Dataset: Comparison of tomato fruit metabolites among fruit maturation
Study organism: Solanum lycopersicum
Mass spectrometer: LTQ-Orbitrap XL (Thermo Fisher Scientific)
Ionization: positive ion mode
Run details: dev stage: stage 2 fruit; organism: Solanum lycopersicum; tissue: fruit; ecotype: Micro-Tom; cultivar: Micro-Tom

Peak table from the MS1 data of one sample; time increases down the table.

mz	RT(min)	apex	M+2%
147.169	0.68	1.2e5	-
562.336	0.68	1.1e5	-
269.949	0.70	3.4e5	-
337.969	0.70	3.3e5	-
353.947	0.70	3.2e5	-
270.945	0.70	3.1e5	-
410.923	0.70	2.7e5	-
198.651	0.70	2.1e5	-
329.005	0.70	1.9e5	-
160.181	0.70	1.9e5	-
187.082	0.70	1.4e5	-
189.753	0.70	1.1e5	-
189.746	0.70	1.1e5	-
214.917	0.70	9.8e4	-
189.764	0.70	9.0e4	-
112.112	0.70	8.8e4	-
189.710	0.70	7.9e4	-
189.716	0.70	7.9e4	-
578.124	0.70	6.9e4	-
578.370	0.70	6.7e4	-
130.522	0.70	6.5e4	-
658.009	0.70	5.8e4	-
171.006	0.70	5.1e4	-
224.986	0.70	4.2e4	-
218.984	0.72	3.1e5	-
227.984	0.72	2.9e5	-
216.072	0.72	2.8e5	-
184.960	0.72	2.7e5	-
183.963	0.72	2.6e5	-
143.997	0.72	2.5e5	-
312.920	0.72	2.4e5	-
257.977	0.72	2.3e5	-
171.043	0.72	2.3e5	-
130.965	0.72	2.2e5	-
310.975	0.72	2.0e5	-
327.257	0.72	1.8e5	-
102.970	0.72	1.7e5	-
190.098	0.72	1.5e5	-
255.944	0.72	1.4e5	-
129.979	0.72	1.3e5	-
